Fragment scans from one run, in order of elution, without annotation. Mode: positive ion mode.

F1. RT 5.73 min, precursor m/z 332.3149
Mass, Relative intensity
332.3141, 1.00
316.2274, 0.10
314.3076, 0.09
313.1894, 0.13
297.2875, 0.11
285.3034, 0.12
284.2928, 0.50
230.9940, 0.09
203.1780, 0.09
118.0846, 0.17

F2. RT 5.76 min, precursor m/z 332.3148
Mass, Relative intensity
332.3184, 1.00
284.2935, 0.83
280.2389, 0.39
229.1213, 0.32
211.1265, 0.30
151.1046, 0.35
121.0964, 0.40
121.0650, 0.29
120.0609, 0.32
113.0984, 0.30

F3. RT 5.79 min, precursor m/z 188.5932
Mass, Relative intensity
186.0941, 0.98
177.0854, 0.88
176.0944, 0.79
175.1158, 0.67
159.0777, 0.66
150.0716, 1.00
130.0868, 0.65
124.0805, 0.65
101.0980, 0.73
87.0467, 0.81

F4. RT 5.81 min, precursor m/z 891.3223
Mass, Relative intensity
697.2698, 0.21
575.2800, 0.35
548.2012, 0.19
547.1902, 0.48
325.1090, 0.25
307.0863, 0.24
201.0555, 0.32
178.0606, 0.22
177.0556, 1.00
167.0640, 0.18

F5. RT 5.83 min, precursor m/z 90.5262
Mass, Relative intensity
88.0235, 1.00
80.0185, 0.51
79.0188, 0.48

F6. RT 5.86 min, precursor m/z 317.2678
Mass, Relative intensity
300.2599, 0.74
279.2337, 0.78
263.2404, 0.70
260.1607, 0.77
237.1501, 0.73
199.0616, 0.74
188.1102, 1.00
155.1397, 0.75
139.1104, 0.76
131.0359, 0.72

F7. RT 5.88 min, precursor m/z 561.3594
Mass, Relative intensity
561.3573, 1.00
559.3046, 0.05
400.3059, 0.05
399.3062, 0.05
387.2283, 0.05
294.1968, 0.05
246.1429, 0.04
245.1303, 0.05
135.1158, 0.06
124.0782, 0.05

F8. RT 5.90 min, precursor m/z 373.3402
Mass, Relative intensity
373.3383, 0.43
371.3647, 0.13
371.2798, 0.09
371.2414, 0.08
293.2061, 0.09
283.2823, 0.28
282.2791, 1.00
268.2642, 0.08
147.1198, 0.11
90.0934, 0.14

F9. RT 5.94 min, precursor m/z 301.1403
Mass, Relative intensity
301.1378, 1.00
295.1966, 0.38
270.1407, 0.37
245.0834, 0.37
197.0638, 0.39
195.1178, 0.34
161.0394, 0.35
151.0741, 0.38
123.0770, 0.32
95.0852, 0.32

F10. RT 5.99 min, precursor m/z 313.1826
Mass, Relative intensity
313.1831, 0.76
293.2131, 1.00
279.2334, 0.45
276.2046, 0.68
212.1213, 0.46
189.1246, 0.52
168.1139, 0.45
113.1312, 0.46
95.0853, 0.43
91.0578, 0.47

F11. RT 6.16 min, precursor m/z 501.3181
Mass, Relative intensity
501.3181, 1.00
499.3556, 0.10
481.3702, 0.08
319.1168, 0.10
275.0861, 0.07
257.0777, 0.09
231.0627, 0.07
169.0256, 0.10
133.0862, 0.08
125.0000, 0.25

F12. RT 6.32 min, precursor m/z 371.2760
Mass, Relative intensity
371.2761, 1.00
369.2309, 0.02
347.2025, 0.03
337.3492, 0.03
328.1956, 0.02
319.2996, 0.02
284.2659, 0.07
283.2623, 0.14
277.1023, 0.02
188.0285, 0.03

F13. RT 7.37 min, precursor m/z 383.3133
Mass, Relative intensity
383.3123, 1.00
365.2839, 0.02
363.2804, 0.02
311.2304, 0.02
283.1750, 0.02
271.3220, 0.02
270.3174, 0.05
255.2298, 0.02
101.0799, 0.03
98.9861, 0.02

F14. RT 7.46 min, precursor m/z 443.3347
Mass, Relative intensity
443.3340, 1.00
441.3205, 0.08
441.1178, 0.08
425.3432, 0.05
423.3649, 0.05
397.3498, 0.05
237.1447, 0.05
205.1948, 0.05
203.1806, 0.04
111.1195, 0.05

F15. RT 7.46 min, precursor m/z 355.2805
Mass, Relative intensity
355.2816, 1.00
353.2650, 0.13
339.3415, 0.13
339.2874, 0.11
338.3423, 0.18
331.3019, 0.10
314.1421, 0.07
265.2515, 0.09
247.2461, 0.09
109.1034, 0.08

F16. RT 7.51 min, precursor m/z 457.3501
Mass, Relative intensity
457.3480, 1.00
455.3512, 0.19
437.3543, 0.06
422.3474, 0.08
421.3438, 0.11
413.3374, 0.06
382.2601, 0.06
149.1298, 0.06
111.1190, 0.08
91.0559, 0.06

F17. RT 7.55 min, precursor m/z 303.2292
Mass, Relative intensity
303.2321, 1.00
301.1392, 0.24
283.1749, 0.15
278.1026, 0.16
267.1167, 0.15
241.1187, 0.14
176.1469, 0.16
132.0251, 0.19
125.0966, 0.15
111.0796, 0.17

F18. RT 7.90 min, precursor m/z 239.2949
Mass, Relative intensity
239.2921, 0.62
165.2076, 0.33
132.1258, 0.29
123.1455, 0.65
112.0432, 0.31
109.1269, 1.00
95.1080, 0.70
85.1216, 0.79
85.0887, 0.35
83.1050, 0.32

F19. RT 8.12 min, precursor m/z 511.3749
Mass, Relative intensity
511.3752, 0.41
509.3763, 0.15
445.2618, 0.12
400.2506, 0.21
399.2488, 1.00
232.0714, 0.09
231.0618, 0.30
187.0361, 0.09
169.2035, 0.09
133.0882, 0.14

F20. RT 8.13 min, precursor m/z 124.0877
Mass, Relative intensity
124.0872, 1.00
115.9641, 0.03

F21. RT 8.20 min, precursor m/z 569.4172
Mass, Relative intensity
569.4172, 1.00
551.4532, 0.14
458.2971, 0.19
457.2928, 0.79
275.0887, 0.47
169.0260, 0.31
133.0853, 0.26
124.9999, 0.17
99.1184, 0.13
89.0608, 0.12

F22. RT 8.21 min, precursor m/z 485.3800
Mass, Relative intensity
485.3798, 1.00
483.8019, 0.03
483.3645, 0.03
425.2691, 0.02
377.2110, 0.05
311.3008, 0.05
267.1267, 0.02
242.1419, 0.03
195.0874, 0.03
191.1862, 0.02

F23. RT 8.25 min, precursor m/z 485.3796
Mass, Relative intensity
485.3803, 1.00
483.2991, 0.04
445.3117, 0.04
312.3116, 0.04
254.1195, 0.05
254.0909, 0.04
189.0917, 0.04
172.1003, 0.04
142.0615, 0.04
95.0891, 0.03

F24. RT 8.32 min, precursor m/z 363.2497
Mass, Relative intensity
363.2496, 1.00
321.7092, 0.17
307.1472, 0.18
257.2474, 0.18
251.1328, 0.42
207.1329, 0.15
149.0298, 0.22
138.9966, 0.30
124.0714, 0.15
97.0983, 0.17

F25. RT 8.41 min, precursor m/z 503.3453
Mass, Relative intensity
503.3451, 1.00
501.3747, 0.06
501.3330, 0.08
392.2256, 0.32
391.2220, 0.91
390.9021, 0.05
373.2171, 0.04
312.2545, 0.06
311.2539, 0.20
191.0063, 0.04

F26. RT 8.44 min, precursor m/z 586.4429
Mass, Relative intensity
583.4332, 0.07
570.4197, 0.47
569.4173, 1.00
479.2728, 0.08
457.2904, 0.38
399.3067, 0.10
275.0886, 0.31
257.0772, 0.08
177.1149, 0.14
169.0257, 0.15

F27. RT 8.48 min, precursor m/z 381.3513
Mass, Relative intensity
381.3486, 1.00
379.3166, 0.24
256.2122, 0.21
191.1751, 0.18
187.1502, 0.20
185.1268, 0.21
161.1338, 0.25
145.0974, 0.16
135.1179, 0.27
133.1013, 0.25

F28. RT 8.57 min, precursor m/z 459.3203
Mass, Relative intensity
459.3192, 1.00
443.3543, 0.14
416.2911, 0.13
415.3534, 0.23
348.1947, 0.21
347.1934, 0.90
273.1288, 0.11
267.2318, 0.16
191.0651, 0.11
146.9810, 0.12

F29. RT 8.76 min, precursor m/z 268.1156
Mass, Relative intensity
268.1134, 1.00
249.1534, 0.09
187.1130, 0.20
186.1118, 0.57
172.0952, 0.29
121.0671, 0.09
112.1235, 0.11
109.0980, 0.08
101.0615, 0.25
87.0451, 0.11

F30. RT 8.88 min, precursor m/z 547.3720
Mass, Relative intensity
547.3707, 1.00
545.4041, 0.17
437.2468, 0.08
436.2498, 0.23
435.2475, 0.39
356.2784, 0.07
355.2792, 0.50
330.2300, 0.07
319.1502, 0.09
151.0740, 0.08

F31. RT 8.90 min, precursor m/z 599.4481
Mass, Relative intensity
599.4498, 1.00
597.4703, 0.05
597.0483, 0.06
596.4156, 0.05
596.3975, 0.06
583.4417, 0.07
423.3635, 0.05
369.2535, 0.05
155.1006, 0.05
125.0054, 0.05

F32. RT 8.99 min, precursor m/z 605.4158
Mass, Relative intensity
605.4147, 1.00
603.6785, 0.09
603.4400, 0.10
547.3872, 0.10
495.3006, 0.10
493.2914, 0.39
435.3381, 0.10
414.3246, 0.17
413.3217, 0.27
131.0881, 0.10

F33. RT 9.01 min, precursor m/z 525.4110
Mass, Relative intensity
525.4124, 1.00
523.4431, 0.02
522.5972, 0.04
509.4525, 0.02
413.2682, 0.05
413.2198, 0.03
283.1470, 0.02
273.2799, 0.02
110.0782, 0.02
109.0785, 0.02

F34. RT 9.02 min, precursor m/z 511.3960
Mass, Relative intensity
511.3959, 1.00
509.5921, 0.08
508.5813, 0.14
473.1265, 0.07
397.2443, 0.08
257.2283, 0.08
224.2392, 0.08
213.0139, 0.08
189.0178, 0.07
95.0891, 0.08

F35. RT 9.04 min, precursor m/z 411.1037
Mass, Relative intensity
411.1001, 1.00
378.1543, 0.19
376.3163, 0.26
348.3442, 0.19
345.1641, 0.21
342.9515, 0.22
317.2422, 0.18
297.1498, 0.18
258.0577, 0.20
137.0985, 0.19

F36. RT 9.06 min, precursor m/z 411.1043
Mass, Relative intensity
411.1032, 1.00
383.0724, 0.13
381.0603, 0.14
294.2475, 0.13
245.0738, 0.15
192.1079, 0.15
170.0811, 0.13
159.1200, 0.16
107.0827, 0.12
80.9494, 0.16

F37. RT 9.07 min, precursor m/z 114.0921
Mass, Relative intensity
114.0915, 1.00
114.0663, 0.08
113.1129, 0.21
113.0769, 0.11

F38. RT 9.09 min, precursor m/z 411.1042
Mass, Relative intensity
411.1034, 1.00
395.2377, 0.16
382.0549, 0.17
381.0580, 0.37
349.0535, 0.14
321.3170, 0.14
139.0961, 0.19
111.1152, 0.14
109.1001, 0.14
96.0959, 0.17

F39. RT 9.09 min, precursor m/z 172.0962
Mass, Relative intensity
172.0946, 1.00
111.0796, 0.25
102.0736, 0.34
100.9799, 0.03
87.0450, 0.33

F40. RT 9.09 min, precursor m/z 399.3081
Mass, Relative intensity
399.3075, 1.00
397.3787, 0.20
397.2974, 0.13
397.2205, 0.12
329.0390, 0.12
325.1379, 0.12
275.2707, 0.13
254.0990, 0.18
188.1005, 0.12
176.1627, 0.12

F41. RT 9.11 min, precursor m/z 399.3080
Mass, Relative intensity
399.3094, 1.00
397.3777, 0.21
397.2935, 0.17
381.3197, 0.08
339.0933, 0.08
229.1963, 0.08
187.9915, 0.09
167.0820, 0.08
161.1308, 0.15
149.1304, 0.10

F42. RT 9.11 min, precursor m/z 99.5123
Mass, Relative intensity
99.5090, 0.44
99.1998, 0.23
99.0929, 1.00
98.9861, 0.29

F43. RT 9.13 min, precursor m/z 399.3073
Mass, Relative intensity
399.3084, 1.00
397.3995, 0.13
397.2930, 0.17
338.3416, 0.12
337.1740, 0.10
244.2126, 0.09
242.8630, 0.09
199.1624, 0.09
172.0887, 0.09
107.0889, 0.10

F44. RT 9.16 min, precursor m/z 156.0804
Mass, Relative intensity
156.0803, 1.00
137.0753, 0.08

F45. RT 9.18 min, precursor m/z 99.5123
Mass, Relative intensity
99.5135, 1.00
90.5046, 0.52
88.0066, 0.14

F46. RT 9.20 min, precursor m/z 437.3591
Mass, Relative intensity
437.3604, 1.00
374.2057, 0.11
323.3370, 0.11
299.0067, 0.09
273.0990, 0.09
271.0724, 0.11
165.1675, 0.10
161.1073, 0.10
133.0872, 0.10
98.9840, 0.10

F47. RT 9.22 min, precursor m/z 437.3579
Mass, Relative intensity
437.3584, 1.00
435.2768, 0.12
421.3537, 0.17
371.1737, 0.15
254.1032, 0.13
195.1203, 0.09
182.1067, 0.11
143.0107, 0.10
109.1041, 0.11
98.9853, 0.43

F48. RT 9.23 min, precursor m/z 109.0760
Mass, Relative intensity
109.0763, 1.00
92.0620, 0.24

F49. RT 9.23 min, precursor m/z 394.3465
Mass, Relative intensity
394.3477, 1.00
377.3284, 0.21
353.0388, 0.19
282.1285, 0.18
281.2157, 0.17
254.0969, 0.18
248.2429, 0.17
205.0151, 0.25
199.1482, 0.20
147.1171, 0.20

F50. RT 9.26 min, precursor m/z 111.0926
Mass, Relative intensity
111.0919, 1.00
101.0898, 0.05

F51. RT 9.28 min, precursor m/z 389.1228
Mass, Relative intensity
389.1190, 1.00
359.0739, 0.91
342.0687, 0.19
331.0835, 0.21
320.8788, 0.17
314.0706, 0.16
298.0443, 0.19
203.0757, 0.19
129.0543, 0.19
97.0650, 0.16

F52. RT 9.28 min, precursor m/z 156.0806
Mass, Relative intensity
156.0796, 1.00
128.0647, 0.16
115.9682, 0.21
109.0772, 0.27

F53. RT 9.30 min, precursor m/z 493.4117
Mass, Relative intensity
491.3005, 0.80
423.0864, 0.80
278.0994, 0.78
272.9449, 0.77
270.3115, 0.99
215.0674, 0.75
211.1090, 0.80
173.0236, 0.94
141.1318, 1.00
127.1507, 0.90

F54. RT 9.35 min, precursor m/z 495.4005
Mass, Relative intensity
495.4004, 1.00
457.3446, 0.18
363.8073, 0.10
267.1561, 0.28
234.8928, 0.10
172.0963, 0.09
143.0323, 0.10
120.9884, 0.10
115.1433, 0.11
87.0785, 0.09

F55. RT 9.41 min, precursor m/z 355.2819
Mass, Relative intensity
355.2805, 1.00
353.3587, 0.06
339.2290, 0.06
331.1560, 0.07
313.1801, 0.07
286.2210, 0.06
254.1449, 0.06
254.1005, 0.09
216.9217, 0.07
103.0603, 0.06

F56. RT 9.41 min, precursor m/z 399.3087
Mass, Relative intensity
399.3082, 1.00
397.3913, 0.06
397.3444, 0.06
397.1456, 0.06
254.1008, 0.08
231.0573, 0.06
198.9550, 0.06
172.1279, 0.06
172.0983, 0.08
167.0845, 0.06

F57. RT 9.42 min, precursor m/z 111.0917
Mass, Relative intensity
111.0933, 1.00
100.8742, 0.03
99.9061, 0.03
94.0702, 0.08

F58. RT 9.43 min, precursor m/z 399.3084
Mass, Relative intensity
399.3088, 1.00
397.3133, 0.11
397.2858, 0.08
353.1927, 0.10
352.3451, 0.08
325.1490, 0.09
254.1001, 0.08
188.0926, 0.09
172.0977, 0.14
167.0754, 0.09

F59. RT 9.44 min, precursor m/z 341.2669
Mass, Relative intensity
341.2678, 1.00
296.2933, 0.12
275.0348, 0.11
244.8471, 0.11
235.9178, 0.13
209.1150, 0.11
198.1063, 0.12
165.0937, 0.12
160.0948, 0.14
148.9339, 0.11

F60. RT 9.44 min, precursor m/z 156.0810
Mass, Relative intensity
156.0815, 1.00
140.0381, 0.07
139.1198, 0.12
128.0581, 0.03
114.0659, 0.10
95.9032, 0.01

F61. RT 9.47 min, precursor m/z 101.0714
Mass, Relative intensity
101.0730, 1.00
98.0094, 0.30

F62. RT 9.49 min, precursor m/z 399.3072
Mass, Relative intensity
399.3066, 1.00
270.9908, 0.07
255.1122, 0.06
254.1012, 0.08
172.0969, 0.07
167.0802, 0.07
166.1015, 0.06
156.1349, 0.06
155.1056, 0.07
115.9618, 0.06

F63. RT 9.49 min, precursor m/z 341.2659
Mass, Relative intensity
341.2663, 1.00
339.3366, 0.25
339.1844, 0.14
302.1366, 0.13
301.2086, 0.12
299.1342, 0.11
214.1150, 0.13
203.0631, 0.16
187.9697, 0.16
163.0030, 0.14

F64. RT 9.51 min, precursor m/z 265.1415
Mass, Relative intensity
265.1424, 1.00
249.1587, 0.24
228.9617, 0.22
222.0091, 0.21
165.1177, 0.27
165.0706, 0.26
155.1057, 0.25
139.1149, 0.29
126.0680, 0.24
125.0811, 0.23

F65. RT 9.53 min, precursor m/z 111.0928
Mass, Relative intensity
111.0927, 1.00
100.0145, 0.13
94.0644, 0.03
89.0016, 0.10
88.0029, 0.11

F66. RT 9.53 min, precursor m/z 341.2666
Mass, Relative intensity
341.2668, 1.00
318.7067, 0.18
301.2147, 0.21
301.1423, 0.32
297.3044, 0.21
275.1961, 0.18
225.1094, 0.18
216.1534, 0.21
135.1180, 0.25
80.9494, 0.19

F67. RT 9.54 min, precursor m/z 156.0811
Mass, Relative intensity
156.0798, 1.00
138.9813, 0.06
112.0751, 0.09

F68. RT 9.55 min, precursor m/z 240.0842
Mass, Relative intensity
240.0855, 0.78
205.1093, 0.14
182.0694, 0.17
180.0577, 0.17
172.0972, 1.00
158.9672, 0.17
158.0817, 0.45
154.1144, 0.16
116.0818, 0.17
87.0466, 0.19

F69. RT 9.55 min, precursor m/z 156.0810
Mass, Relative intensity
156.0818, 1.00
140.0310, 0.08
139.0821, 0.12
118.9654, 0.08
114.0877, 0.11
113.1045, 0.06
109.0773, 0.07
100.0750, 0.13
97.0631, 0.09
80.0487, 0.11

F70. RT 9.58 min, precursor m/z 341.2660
Mass, Relative intensity
341.2630, 1.00
325.1702, 0.12
297.3077, 0.12
277.2579, 0.11
257.1390, 0.10
206.0870, 0.11
165.1651, 0.13
139.0727, 0.12
111.1173, 0.13
107.9672, 0.14

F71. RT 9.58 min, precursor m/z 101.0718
Mass, Relative intensity
101.0716, 1.00
100.9999, 0.36
100.1108, 0.47

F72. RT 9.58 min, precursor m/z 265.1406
Mass, Relative intensity
265.1396, 1.00
225.1362, 0.15
224.0904, 0.11
224.0011, 0.15
220.1998, 0.12
207.1256, 0.13
206.0870, 0.14
166.2143, 0.13
166.0964, 0.12
131.0699, 0.20

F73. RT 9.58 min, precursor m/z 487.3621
Mass, Relative intensity
487.3600, 1.00
485.2246, 0.13
484.5461, 0.18
283.0545, 0.13
260.1252, 0.16
255.0997, 0.13
254.1415, 0.13
254.1030, 0.26
172.0956, 0.26
109.1001, 0.16

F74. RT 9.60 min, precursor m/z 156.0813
Mass, Relative intensity
156.0814, 1.00
124.0405, 0.12
113.1045, 0.16

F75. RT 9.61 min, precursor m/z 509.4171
Mass, Relative intensity
509.4179, 1.00
507.8658, 0.03
507.4409, 0.04
507.3777, 0.03
507.3335, 0.03
474.8366, 0.03
306.2805, 0.03
227.2178, 0.04
151.1133, 0.03
142.9392, 0.30

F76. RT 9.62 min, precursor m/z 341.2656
Mass, Relative intensity
341.2658, 1.00
339.3347, 0.11
339.2456, 0.12
325.2064, 0.12
320.1673, 0.11
180.1512, 0.16
175.9571, 0.10
134.9979, 0.13
133.0966, 0.12
110.0721, 0.11

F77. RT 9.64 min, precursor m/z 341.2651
Mass, Relative intensity
341.2650, 1.00
306.2109, 0.13
301.2149, 0.11
288.1143, 0.14
283.1568, 0.13
239.2395, 0.10
226.1039, 0.11
209.0459, 0.13
190.0964, 0.11
189.0235, 0.10

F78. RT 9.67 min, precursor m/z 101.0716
Mass, Relative intensity
101.1079, 0.24
101.0719, 1.00

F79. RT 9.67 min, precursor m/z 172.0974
Mass, Relative intensity
172.0990, 1.00
153.1092, 0.15
145.0797, 0.20
143.1061, 0.10
143.0704, 0.23
112.0730, 0.12
87.0492, 0.23

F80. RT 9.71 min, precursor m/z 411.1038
Mass, Relative intensity
411.1084, 1.00
409.4148, 0.30
409.2626, 0.29
381.0595, 0.35
367.1900, 0.26
298.3474, 0.28
297.1090, 0.24
207.1444, 0.26
186.1171, 0.30
168.0443, 0.28

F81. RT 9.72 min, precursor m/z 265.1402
Mass, Relative intensity
265.1420, 1.00
263.1964, 0.15
249.1493, 0.21
209.1177, 0.17
206.1385, 0.22
178.1633, 0.14
176.9553, 0.21
165.1217, 0.17
112.0856, 0.22
80.9477, 0.14

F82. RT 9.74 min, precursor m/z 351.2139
Mass, Relative intensity
351.2122, 1.00
349.1983, 0.72
333.2998, 0.38
242.1788, 0.26
221.0059, 0.23
217.0896, 0.29
216.9283, 0.42
207.0986, 0.24
101.0578, 0.29
97.0963, 0.26

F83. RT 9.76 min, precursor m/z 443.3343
Mass, Relative intensity
443.3315, 1.00
441.3081, 0.10
441.1744, 0.12
441.1178, 0.40
359.0751, 0.10
254.1013, 0.12
242.0520, 0.09
220.9971, 0.10
208.8951, 0.11
202.1075, 0.11

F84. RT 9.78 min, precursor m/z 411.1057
Mass, Relative intensity
411.1072, 1.00
342.8781, 0.19
301.1422, 0.37
283.1147, 0.19
271.1348, 0.22
267.1557, 0.26
216.9270, 0.29
215.1023, 0.22
194.0805, 0.26
86.0961, 0.20

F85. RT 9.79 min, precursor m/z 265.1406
Mass, Relative intensity
265.1404, 1.00
209.1176, 0.21
207.1277, 0.20
186.1127, 0.33
165.1143, 0.18
165.0975, 0.23
165.0680, 0.19
148.0834, 0.18
98.0665, 0.23
97.1022, 0.23

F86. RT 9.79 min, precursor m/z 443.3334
Mass, Relative intensity
443.3362, 1.00
441.3582, 0.15
441.3100, 0.15
441.1730, 0.14
441.1139, 0.34
374.2407, 0.10
360.1910, 0.12
271.1053, 0.11
227.9549, 0.11
205.0125, 0.10

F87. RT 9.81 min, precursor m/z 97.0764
Mass, Relative intensity
97.0775, 1.00

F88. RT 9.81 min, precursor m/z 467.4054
Mass, Relative intensity
467.4066, 1.00
465.3924, 0.34
324.6759, 0.14
297.2325, 0.11
288.1683, 0.12
219.0745, 0.13
177.0109, 0.11
158.9647, 0.18
155.1825, 0.12
102.0958, 0.16

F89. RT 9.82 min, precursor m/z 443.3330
Mass, Relative intensity
443.3370, 1.00
441.3203, 0.13
441.1845, 0.16
441.1125, 0.19
359.1771, 0.13
232.1346, 0.19
226.9503, 0.13
191.0625, 0.13
169.1052, 0.14
142.1421, 0.19

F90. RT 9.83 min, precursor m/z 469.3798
Mass, Relative intensity
469.3792, 0.66
467.5350, 0.32
467.4086, 1.00
288.1786, 0.17
287.1712, 0.23
254.0997, 0.34
240.1230, 0.18
239.1259, 0.18
200.9547, 0.19
172.0950, 0.38

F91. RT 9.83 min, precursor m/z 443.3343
Mass, Relative intensity
443.3324, 1.00
441.3093, 0.40
411.0651, 0.34
397.3003, 0.21
385.2045, 0.25
382.2408, 0.25
378.3406, 0.28
269.0865, 0.26
190.1102, 0.21
181.0837, 0.32

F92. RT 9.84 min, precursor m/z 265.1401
Mass, Relative intensity
265.1408, 1.00
248.0963, 0.28
220.1352, 0.34
207.1218, 0.32
186.1089, 0.43
166.1171, 0.26
166.0966, 0.41
165.1183, 0.37
148.0860, 0.38
122.1063, 0.34

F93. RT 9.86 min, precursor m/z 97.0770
Mass, Relative intensity
97.0774, 1.00
97.0337, 0.11
96.1194, 0.03
96.0434, 0.13

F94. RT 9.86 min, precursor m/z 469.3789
Mass, Relative intensity
469.3786, 1.00
467.5410, 0.29
467.4067, 0.72
467.2854, 0.28
466.5322, 0.54
451.3580, 0.30
335.2130, 0.34
254.0982, 0.50
234.8959, 0.32
212.1503, 0.28

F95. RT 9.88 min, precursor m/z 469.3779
Mass, Relative intensity
469.3746, 1.00
467.4045, 0.49
466.5345, 0.33
429.3268, 0.23
287.1667, 0.25
254.1021, 0.25
200.9578, 0.22
185.0970, 0.25
173.1413, 0.23
172.0950, 0.29

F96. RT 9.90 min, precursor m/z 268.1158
Mass, Relative intensity
268.1155, 1.00
255.0299, 0.14
249.1557, 0.17
187.1131, 0.15
186.1119, 0.86
172.0971, 0.47
155.0538, 0.12
133.0852, 0.13
87.0395, 0.12
85.1011, 0.13

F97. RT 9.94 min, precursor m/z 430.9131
Mass, Relative intensity
429.2344, 0.16
294.9431, 0.15
228.9644, 0.11
226.9501, 1.00
215.0846, 0.11
213.0137, 0.11
188.0949, 0.12
159.9765, 0.10
158.9627, 0.28
90.9767, 0.22

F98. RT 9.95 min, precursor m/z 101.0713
Mass, Relative intensity
101.0739, 1.00
80.9332, 0.23

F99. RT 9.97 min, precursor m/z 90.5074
Mass, Relative intensity
89.0040, 0.20
88.9584, 0.06
88.0227, 0.75
88.0054, 1.00
87.0043, 0.16
83.9956, 0.29
79.0194, 0.52
79.0008, 0.61

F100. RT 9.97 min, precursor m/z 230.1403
Mass, Relative intensity
230.1384, 1.00
199.1314, 0.20
196.0518, 0.18
188.9548, 0.16
172.0929, 0.17
156.8909, 0.16
147.9938, 0.17
146.9725, 0.17
115.9746, 0.17
109.1041, 0.18

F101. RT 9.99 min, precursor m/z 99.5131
Mass, Relative intensity
97.0107, 0.51
96.0113, 0.20
91.0127, 0.22
89.0024, 0.40
88.0230, 0.21
88.0054, 1.00
87.0048, 0.21
79.9980, 0.21
78.9997, 0.37
77.9995, 0.19

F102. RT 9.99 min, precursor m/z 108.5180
Mass, Relative intensity
107.0164, 0.14
100.0390, 0.12
99.0116, 0.13
98.0139, 1.00
96.0110, 0.12
95.0307, 0.15
89.0078, 0.29
87.0046, 0.69
86.0061, 0.26
77.9993, 0.16

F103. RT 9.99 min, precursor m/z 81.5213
Mass, Relative intensity
79.0767, 0.03
79.0502, 0.03
79.0185, 1.00
75.0112, 0.08

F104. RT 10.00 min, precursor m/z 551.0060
Mass, Relative intensity
536.9960, 0.44
528.9864, 0.86
527.9954, 0.75
527.4944, 1.00
526.9884, 0.84
525.9893, 0.50
448.8441, 0.42
133.9669, 0.54
131.0833, 0.54
115.9609, 0.89

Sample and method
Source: Homo sapiens
Acquired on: maXis
Study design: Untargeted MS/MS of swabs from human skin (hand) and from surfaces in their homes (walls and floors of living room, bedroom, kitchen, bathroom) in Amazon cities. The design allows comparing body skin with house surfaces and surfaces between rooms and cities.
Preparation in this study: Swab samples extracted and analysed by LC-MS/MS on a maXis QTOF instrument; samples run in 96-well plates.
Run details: material: skin of right hand
Project: Amazon skin and environmental samples
Repository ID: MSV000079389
